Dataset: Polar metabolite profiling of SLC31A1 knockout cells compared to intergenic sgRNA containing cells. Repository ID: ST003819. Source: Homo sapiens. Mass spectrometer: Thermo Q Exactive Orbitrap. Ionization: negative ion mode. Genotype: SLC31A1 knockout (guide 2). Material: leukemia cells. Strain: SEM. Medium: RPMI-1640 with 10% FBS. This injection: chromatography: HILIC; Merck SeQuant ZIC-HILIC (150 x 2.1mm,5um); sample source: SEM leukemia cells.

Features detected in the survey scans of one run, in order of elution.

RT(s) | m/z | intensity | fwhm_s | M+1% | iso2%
597 | 255.015 | 1.7e5 | 17 | - | -
597 | 131.035 | 1.6e5 | 16 | - | -
597 | 300.049 | 1.3e5 | 12 | - | -
597 | 238.036 | 1.0e5 | 13 | - | -
597 | 395.083 | 9.0e4 | 18 | - | -
598 | 132.030 | 1.3e6 | 6 | 7 | -
598 | 333.046 | 7.5e5 | 20 | - | -
598 | 108.004 | 4.2e5 | 10 | - | -
598 | 197.912 | 3.7e5 | 37 | - | -
598 | 686.125 | 3.3e5 | 10 | 25 | -
598 | 481.039 | 2.1e5 | 15 | - | -
598 | 153.947 | 1.6e5 | 31 | - | -
598 | 708.106 | 1.1e5 | 8 | - | -
598 | 363.057 | 1.1e5 | 62 | - | -
599 | 201.040 | 6.7e5 | 10 | - | -
599 | 278.060 | 3.6e5 | 21 | 17 | -
599 | 199.025 | 3.6e5 | 27 | - | -
599 | 154.003 | 2.9e5 | 32 | - | -
599 | 153.990 | 2.8e5 | 43 | - | -
599 | 109.029 | 2.1e5 | 14 | - | -
599 | 327.036 | 1.6e5 | 42 | - | -
599 | 152.035 | 1.6e5 | 24 | - | -
599 | 249.061 | 1.4e5 | 23 | - | -
599 | 390.982 | 1.1e5 | 9 | - | -
599 | 392.092 | 9.5e4 | 29 | - | -
601 | 335.062 | 3.4e5 | 20 | - | -
601 | 183.030 | 2.4e5 | 32 | - | -
601 | 287.041 | 2.0e5 | 36 | - | -
601 | 339.960 | 1.4e5 | 15 | - | -
601 | 154.006 | 1.3e5 | 15 | - | -
601 | 285.025 | 1.1e5 | 37 | - | -
601 | 345.047 | 9.7e4 | 75 | - | -
601 | 87.045 | 9.3e4 | 39 | - | -
602 | 525.037 | 4.0e5 | 16 | 19 | -
602 | 203.020 | 2.8e5 | 25 | - | -
602 | 431.047 | 1.2e5 | 8 | - | -
603 | 374.053 | 1.3e5 | 16 | - | -
603 | 425.094 | 1.1e5 | 40 | - | -
603 | 215.056 | 9.5e4 | 22 | - | -
604 | 326.961 | 2.9e5 | 12 | - | -
604 | 283.067 | 2.7e5 | 14 | - | -
604 | 477.069 | 1.4e5 | 12 | - | -
604 | 481.541 | 1.1e5 | 10 | - | -
604 | 448.996 | 1.0e5 | 6 | - | -
604 | 678.076 | 9.9e4 | 7 | - | -
604 | 202.036 | 9.8e4 | 25 | - | -
605 | 343.020 | 8.6e5 | 8 | - | -
605 | 307.065 | 6.2e5 | 14 | - | -
605 | 386.979 | 6.2e5 | 8 | - | -
605 | 675.073 | 5.5e5 | 8 | 32 | -
605 | 365.054 | 4.5e5 | 10 | - | -
605 | 212.963 | 3.1e5 | 10 | - | -
605 | 402.987 | 1.7e5 | 8 | - | -
605 | 461.074 | 1.6e5 | 17 | - | -
605 | 251.024 | 1.6e5 | 8 | - | -
605 | 425.003 | 1.4e5 | 7 | - | -
605 | 332.039 | 1.3e5 | 8 | - | -
605 | 390.036 | 1.2e5 | 8 | - | -
605 | 401.990 | 1.1e5 | 8 | - | -
605 | 354.073 | 1.0e5 | 14 | - | -
605 | 197.009 | 9.6e4 | 17 | - | -
605 | 124.994 | 9.1e4 | 24 | - | -
606 | 566.980 | 7.7e5 | 8 | 26 | -
606 | 212.020 | 6.9e5 | 13 | 12 | -
606 | 391.033 | 4.4e5 | 9 | - | -
606 | 248.984 | 4.3e5 | 12 | - | -
606 | 371.019 | 2.0e5 | 7 | - | -
606 | 192.989 | 1.9e5 | 12 | - | -
606 | 272.041 | 1.8e5 | 22 | - | -
606 | 697.054 | 1.6e5 | 9 | - | -
606 | 209.009 | 1.2e5 | 14 | - | -
606 | 598.036 | 1.1e5 | 7 | - | -
606 | 385.016 | 1.0e5 | 8 | - | -
606 | 293.997 | 9.6e4 | 14 | - | -
606 | 422.003 | 9.6e4 | 6 | - | -
606 | 399.022 | 9.2e4 | 12 | - | -
607 | 221.030 | 8.7e5 | 13 | 8 | -
607 | 261.061 | 4.5e5 | 21 | - | -
607 | 341.009 | 2.5e5 | 13 | - | -
607 | 790.942 | 2.4e5 | 22 | 50 | -
607 | 394.992 | 1.5e5 | 51 | - | -
607 | 365.002 | 1.3e5 | 8 | - | -
607 | 930.089 | 1.0e5 | 8 | - | -
607 | 256.236 | 9.3e4 | 16 | - | -
607 | 213.002 | 8.5e4 | 8 | - | -
609 | 364.069 | 4.1e5 | 10 | - | -
609 | 319.031 | 3.5e5 | 12 | - | -
609 | 317.052 | 2.3e5 | 68 | - | -
609 | 394.986 | 1.1e5 | 25 | - | -
609 | 358.052 | 1.1e5 | 9 | - | -
609 | 447.991 | 9.9e4 | 14 | - | -
609 | 171.066 | 8.4e4 | 24 | - | -
610 | 398.019 | 4.6e5 | 14 | - | -
610 | 141.019 | 2.8e5 | 30 | - | -
610 | 407.083 | 2.8e5 | 30 | - | -
610 | 259.057 | 1.7e5 | 10 | - | -
610 | 346.056 | 1.1e5 | 13 | - | -
610 | 435.078 | 9.6e4 | 21 | - | -
610 | 336.072 | 9.3e4 | 12 | - | -
611 | 125.024 | 5.3e5 | 12 | - | -
611 | 337.106 | 2.0e5 | 10 | - | -
611 | 259.009 | 2.0e5 | 12 | - | -
611 | 197.909 | 1.8e5 | 15 | - | -
611 | 299.041 | 1.7e5 | 35 | - | -
611 | 338.090 | 1.6e5 | 10 | - | -
611 | 359.062 | 1.5e5 | 39 | - | -
611 | 303.036 | 1.4e5 | 37 | - | -
611 | 423.078 | 1.3e5 | 19 | - | -
611 | 319.040 | 1.2e5 | 12 | - | -
611 | 100.988 | 1.2e5 | 27 | - | -
611 | 203.056 | 1.1e5 | 15 | - | -
611 | 303.044 | 1.0e5 | 12 | - | -
611 | 487.099 | 9.9e4 | 9 | - | -
611 | 357.047 | 9.5e4 | 55 | - | -
611 | 111.045 | 9.2e4 | 21 | - | -
611 | 201.004 | 8.9e4 | 25 | - | -
611 | 446.034 | 8.7e4 | 9 | - | -
612 | 391.088 | 5.6e5 | 35 | - | -
612 | 346.008 | 2.7e5 | 12 | - | -
612 | 281.030 | 2.0e5 | 15 | - | -
612 | 269.030 | 1.5e5 | 21 | - | -
612 | 393.068 | 1.4e5 | 36 | - | -
612 | 145.051 | 9.8e4 | 36 | - | -
612 | 143.035 | 8.6e4 | 35 | - | -
613 | 460.900 | 5.6e5 | 115 | - | -
613 | 256.046 | 4.4e5 | 13 | - | -
613 | 198.060 | 3.3e5 | 18 | - | -
613 | 205.035 | 2.8e5 | 14 | - | -
613 | 329.052 | 1.8e5 | 46 | - | -
613 | 459.905 | 1.8e5 | 63 | - | -
613 | 297.025 | 1.1e5 | 27 | - | -
614 | 133.014 | 7.6e5 | 10 | - | -
614 | 189.040 | 3.5e5 | 14 | - | -
614 | 396.971 | 2.7e5 | 19 | - | -
614 | 307.031 | 2.4e5 | 14 | - | -
614 | 154.047 | 1.4e5 | 34 | - | -
614 | 219.968 | 1.4e5 | 14 | - | -
614 | 194.906 | 1.0e5 | 12 | - | -
614 | 168.029 | 9.1e4 | 15 | - | -
614 | 236.105 | 8.9e4 | 80 | - | -
614 | 178.036 | 8.8e4 | 20 | - | -
616 | 108.004 | 4.3e5 | 20 | - | -
616 | 279.948 | 2.5e5 | 20 | - | -
616 | 193.035 | 2.4e5 | 12 | - | -
616 | 323.029 | 2.0e5 | 10 | - | -
616 | 280.943 | 1.3e5 | 17 | - | -
616 | 268.030 | 1.3e5 | 14 | - | -
616 | 271.046 | 1.3e5 | 75 | - | -
616 | 232.925 | 1.2e5 | 29 | - | -
616 | 157.051 | 1.1e5 | 45 | - | -
616 | 100.987 | 1.0e5 | 28 | - | -
616 | 316.065 | 8.4e4 | 12 | - | -
617 | 198.061 | 3.1e5 | 12 | - | -
617 | 302.534 | 2.3e5 | 10 | - | -
617 | 628.060 | 2.2e5 | 12 | - | -
617 | 186.038 | 1.7e5 | 14 | - | -
617 | 442.962 | 1.3e5 | 15 | - | -
617 | 225.040 | 1.1e5 | 22 | - | -
618 | 155.035 | 2.0e5 | 21 | - | -
618 | 328.981 | 2.0e5 | 9 | - | -
618 | 755.081 | 1.9e5 | 12 | - | -
618 | 227.020 | 1.6e5 | 17 | - | -
618 | 371.047 | 1.0e5 | 27 | - | -
619 | 89.024 | 1.4e6 | 14 | - | -
619 | 219.051 | 1.1e6 | 14 | 10 | -
619 | 251.004 | 2.1e5 | 12 | - | -
619 | 303.053 | 2.0e5 | 7 | - | -
619 | 173.046 | 1.6e5 | 21 | - | -
619 | 202.072 | 1.6e5 | 10 | - | -
619 | 103.040 | 9.3e4 | 9 | - | -
619 | 277.956 | 9.2e4 | 9 | - | -
619 | 188.986 | 8.9e4 | 23 | - | -
620 | 228.051 | 2.6e5 | 14 | - | -
620 | 185.046 | 1.5e5 | 23 | - | -
620 | 382.080 | 1.4e5 | 13 | - | -
620 | 346.047 | 1.4e5 | 12 | - | -
620 | 321.064 | 1.3e5 | 8 | - | -
620 | 200.998 | 8.4e4 | 35 | - | -
621 | 347.043 | 6.4e5 | 9 | 12 | -
621 | 73.029 | 4.2e5 | 12 | - | -
621 | 279.036 | 2.3e5 | 15 | - | -
621 | 154.003 | 2.1e5 | 19 | - | -
621 | 231.015 | 1.1e5 | 56 | - | -
621 | 168.991 | 9.3e4 | 9 | - | -
623 | 365.053 | 6.9e5 | 14 | 17 | -
623 | 613.143 | 1.8e5 | 13 | - | -
623 | 468.959 | 1.7e5 | 12 | - | -
623 | 346.024 | 1.3e5 | 10 | - | -
623 | 197.958 | 1.2e5 | 31 | - | -
624 | 310.057 | 2.0e5 | 10 | - | -
624 | 195.030 | 1.7e5 | 15 | - | -
624 | 450.948 | 1.5e5 | 23 | - | -
624 | 361.018 | 1.4e5 | 8 | - | -
624 | 189.004 | 1.2e5 | 7 | - | -
625 | 372.971 | 3.7e5 | 36 | 19 | -
625 | 364.057 | 1.9e5 | 14 | - | -
625 | 244.046 | 9.2e4 | 19 | - | -
626 | 231.051 | 6.7e5 | 12 | 11 | -
626 | 390.981 | 4.0e5 | 23 | - | -
626 | 108.003 | 3.5e5 | 16 | - | -
626 | 207.051 | 2.7e5 | 13 | - | -
626 | 406.009 | 1.5e5 | 20 | - | -
626 | 146.976 | 1.5e5 | 14 | - | -
626 | 191.011 | 1.4e5 | 19 | - | -
626 | 293.997 | 1.0e5 | 14 | - | -
626 | 228.945 | 9.1e4 | 20 | - | -
627 | 85.029 | 1.4e6 | 10 | - | -
627 | 218.031 | 8.0e5 | 35 | - | -
627 | 157.014 | 7.2e5 | 10 | - | -
627 | 586.993 | 3.6e5 | 17 | 25 | -
627 | 149.024 | 3.3e5 | 12 | - | -
627 | 343.029 | 2.8e5 | 13 | - | -
627 | 191.029 | 1.7e5 | 15 | - | -
627 | 250.986 | 1.2e5 | 9 | - | -
627 | 306.969 | 8.7e4 | 9 | - | -
628 | 127.999 | 4.3e5 | 36 | - | -
628 | 425.004 | 4.0e5 | 10 | - | -
628 | 294.993 | 3.9e5 | 14 | - | -
628 | 443.014 | 2.6e5 | 12 | - | -
628 | 258.062 | 2.2e5 | 13 | - | -
628 | 397.043 | 2.1e5 | 16 | - | -
628 | 251.017 | 1.3e5 | 10 | - | -
628 | 505.031 | 1.2e5 | 13 | - | -
628 | 637.051 | 1.0e5 | 8 | - | -
628 | 382.068 | 9.5e4 | 14 | - | -
628 | 476.085 | 8.6e4 | 7 | - | -
629 | 426.057 | 1.1e6 | 12 | - | -
629 | 390.036 | 9.8e5 | 12 | - | -
629 | 423.039 | 4.4e5 | 12 | - | -
629 | 175.025 | 3.0e5 | 12 | - | -
629 | 217.016 | 2.7e5 | 13 | - | -
629 | 311.062 | 2.6e5 | 13 | - | -
629 | 405.029 | 2.5e5 | 10 | - | -
629 | 487.020 | 2.3e5 | 10 | - | -
629 | 281.028 | 2.2e5 | 12 | - | -
629 | 502.980 | 1.8e5 | 14 | - | -
629 | 313.004 | 1.3e5 | 24 | - | -
629 | 371.975 | 1.1e5 | 35 | - | -
629 | 362.042 | 9.0e4 | 22 | - | -
631 | 245.030 | 1.0e6 | 12 | 10 | -
631 | 293.051 | 8.3e5 | 14 | - | -
631 | 341.073 | 3.1e5 | 24 | - | -
631 | 441.050 | 2.9e5 | 12 | - | -
631 | 116.983 | 2.0e5 | 24 | - | -
631 | 520.991 | 1.6e5 | 9 | - | -
631 | 147.036 | 1.4e5 | 17 | - | -
631 | 435.059 | 1.1e5 | 17 | - | -
631 | 263.017 | 9.6e4 | 12 | - | -
631 | 304.989 | 9.1e4 | 9 | - | -
631 | 147.077 | 9.0e4 | 24 | - | -
632 | 83.014 | 7.1e5 | 21 | - | -
632 | 127.004 | 7.1e5 | 9 | - | -
632 | 251.041 | 3.7e5 | 28 | - | -
632 | 130.999 | 2.4e5 | 22 | - | -
632 | 361.039 | 1.5e5 | 16 | - | -
632 | 169.014 | 1.1e5 | 34 | - | -
632 | 359.011 | 9.8e4 | 14 | - | -
633 | 173.009 | 5.8e5 | 17 | - | -
633 | 417.053 | 4.5e5 | 14 | - | -
633 | 265.056 | 3.3e5 | 13 | - | -
633 | 152.981 | 2.5e5 | 24 | - | -
633 | 381.005 | 1.4e5 | 15 | - | -
633 | 503.015 | 1.2e5 | 9 | - | -
633 | 142.999 | 1.1e5 | 22 | - | -
634 | 149.028 | 2.2e5 | 12 | - | -
634 | 247.031 | 1.5e5 | 10 | - | -
634 | 96.985 | 1.3e5 | 17 | - | -
634 | 254.030 | 8.4e4 | 19 | - | -
635 | 440.998 | 5.0e5 | 10 | 13 | 21
635 | 381.048 | 3.7e5 | 24 | - | -
635 | 421.024 | 3.3e5 | 12 | - | -
635 | 518.975 | 2.0e5 | 10 | - | -
635 | 281.051 | 1.9e5 | 13 | - | -
635 | 380.052 | 1.2e5 | 23 | - | -
635 | 118.051 | 1.1e5 | 12 | - | -
635 | 439.035 | 1.1e5 | 8 | - | -
635 | 162.041 | 9.3e4 | 13 | - | -
635 | 309.992 | 9.1e4 | 10 | - | -
635 | 163.032 | 9.1e4 | 14 | - | -
636 | 228.997 | 7.3e5 | 12 | - | -
636 | 310.989 | 2.6e5 | 14 | - | -
636 | 189.021 | 2.4e5 | 13 | - | -
636 | 113.024 | 2.2e5 | 19 | - | -
636 | 456.993 | 2.0e5 | 9 | - | -
636 | 233.011 | 2.0e5 | 13 | - | -
636 | 480.982 | 2.0e5 | 10 | - | -
636 | 534.969 | 9.2e4 | 7 | - | -
638 | 437.019 | 5.3e5 | 9 | 28 | -
638 | 459.000 | 2.6e5 | 10 | 20 | -
638 | 438.982 | 2.3e5 | 7 | - | -
638 | 223.046 | 1.7e5 | 14 | - | -
638 | 378.037 | 1.5e5 | 13 | - | -
638 | 437.006 | 1.1e5 | 6 | - | -
638 | 458.987 | 9.4e4 | 8 | - | -
639 | 286.919 | 4.2e5 | 111 | - | -
639 | 388.966 | 2.3e5 | 13 | - | -
639 | 419.047 | 1.6e5 | 10 | - | -
639 | 333.019 | 1.1e5 | 21 | - | -
639 | 110.025 | 9.6e4 | 50 | - | -
639 | 244.970 | 9.4e4 | 12 | - | -
639 | 367.088 | 8.4e4 | 22 | - | -
640 | 399.042 | 7.5e5 | 13 | 15 | -
640 | 602.987 | 4.2e5 | 14 | - | -
640 | 379.033 | 4.0e5 | 17 | 13 | -
640 | 323.062 | 2.6e5 | 15 | - | -
640 | 266.998 | 2.1e5 | 13 | - | -
640 | 288.917 | 2.0e5 | 73 | - | -
640 | 235.170 | 1.4e5 | 33 | - | -
640 | 197.971 | 1.1e5 | 20 | - | -
640 | 244.940 | 9.0e4 | 13 | - | -
641 | 171.030 | 2.2e5 | 13 | - | -
641 | 154.004 | 1.7e5 | 10 | - | -
641 | 283.264 | 9.8e4 | 17 | - | -
642 | 242.031 | 9.0e5 | 12 | 10 | -
642 | 453.993 | 5.2e5 | 9 | 16 | -
642 | 263.041 | 4.3e5 | 27 | - | -
642 | 100.040 | 1.8e5 | 29 | - | -
642 | 172.025 | 1.2e5 | 29 | - | -
643 | 235.046 | 3.6e5 | 27 | 13 | -
643 | 154.981 | 2.8e5 | 13 | - | -
643 | 428.029 | 1.5e5 | 14 | - | -
643 | 641.946 | 1.2e5 | 9 | - | -
643 | 204.999 | 1.1e5 | 17 | - | -
643 | 409.099 | 1.0e5 | 17 | - | -
643 | 603.990 | 9.7e4 | 12 | - | -
643 | 271.046 | 9.2e4 | 24 | - | -
645 | 247.046 | 1.1e6 | 12 | 11 | -
645 | 133.014 | 1.0e6 | 3 | - | -
645 | 205.035 | 4.4e5 | 19 | - | -
645 | 345.047 | 1.1e5 | 12 | - | -
645 | 394.939 | 1.1e5 | 10 | - | -
645 | 194.997 | 1.0e5 | 8 | - | -
645 | 297.912 | 9.1e4 | 10 | - | -
645 | 183.030 | 9.0e4 | 14 | - | -
645 | 222.034 | 8.8e4 | 10 | - | -
646 | 197.978 | 6.3e5 | 34 | - | -
646 | 369.031 | 4.8e5 | 8 | - | -
646 | 407.083 | 2.4e5 | 27 | - | -
646 | 387.042 | 2.1e5 | 9 | - | -
646 | 259.022 | 1.8e5 | 9 | - | -
646 | 337.041 | 1.1e5 | 21 | - | -
647 | 187.025 | 4.2e5 | 10 | - | -
647 | 572.977 | 4.2e5 | 12 | 23 | -
647 | 108.004 | 3.6e5 | 8 | - | -
647 | 423.983 | 3.4e5 | 7 | - | -
647 | 153.990 | 2.4e5 | 17 | - | -
647 | 385.026 | 2.4e5 | 7 | - | -
647 | 410.987 | 1.8e5 | 16 | - | -
647 | 407.008 | 1.3e5 | 9 | - | -
647 | 463.053 | 1.2e5 | 20 | - | -
647 | 174.947 | 1.0e5 | 20 | - | -
648 | 394.031 | 8.1e5 | 16 | - | -
648 | 376.021 | 7.4e5 | 10 | - | -
648 | 358.955 | 4.3e5 | 22 | - | -
648 | 298.927 | 1.2e5 | 21 | - | -
648 | 361.019 | 1.0e5 | 8 | - | -
649 | 145.014 | 4.7e5 | 14 | - | -
649 | 333.060 | 4.5e5 | 10 | - | -
649 | 105.047 | 2.4e5 | 13 | - | -
649 | 316.937 | 2.4e5 | 19 | - | -
649 | 203.000 | 2.1e5 | 13 | - | -
649 | 127.001 | 1.6e5 | 12 | - | -
649 | 131.035 | 1.6e5 | 16 | - | -
649 | 101.004 | 9.5e4 | 14 | - | -
649 | 418.044 | 9.1e4 | 7 | - | -
650 | 376.998 | 7.7e5 | 9 | 16 | -
650 | 175.025 | 4.6e5 | 12 | - | -
650 | 78.959 | 3.2e5 | 9 | - | -
650 | 208.993 | 2.3e5 | 22 | - | -
650 | 392.972 | 1.6e5 | 9 | - | -
650 | 403.033 | 1.5e5 | 12 | - | -
650 | 357.959 | 1.4e5 | 22 | - | -
650 | 248.041 | 1.1e5 | 10 | - | -
650 | 376.985 | 1.0e5 | 10 | - | -
650 | 214.960 | 8.8e4 | 6 | - | -
652 | 72.993 | 2.2e5 | 13 | - | -
652 | 564.964 | 1.8e5 | 10 | - | -
652 | 552.925 | 1.7e5 | 12 | - | -
652 | 370.948 | 1.7e5 | 8 | - | -
652 | 392.028 | 1.5e5 | 20 | - | -
652 | 224.978 | 1.4e5 | 13 | - | -
653 | 219.032 | 1.5e6 | 12 | 8 | -
653 | 280.978 | 5.2e5 | 22 | - | -
653 | 290.020 | 4.3e5 | 14 | - | -
653 | 131.015 | 2.6e5 | 8 | - | -
653 | 150.980 | 2.0e5 | 10 | - | -
653 | 279.981 | 1.7e5 | 19 | - | -
653 | 133.054 | 1.4e5 | 9 | - | -
653 | 436.933 | 1.4e5 | 23 | - | -
653 | 90.752 | 1.2e5 | 12 | - | -
653 | 101.005 | 1.0e5 | 10 | - | -
653 | 393.068 | 8.9e4 | 20 | - | -
653 | 414.953 | 8.8e4 | 6 | - | -
654 | 96.970 | 1.0e6 | 30 | - | -
654 | 474.949 | 9.0e5 | 9 | 22 | -
654 | 218.035 | 4.1e5 | 12 | - | -
654 | 96.977 | 3.9e5 | 132 | - | -
654 | 125.024 | 3.1e5 | 12 | - | -
654 | 559.026 | 1.7e5 | 6 | - | -
654 | 556.974 | 1.6e5 | 8 | - | -
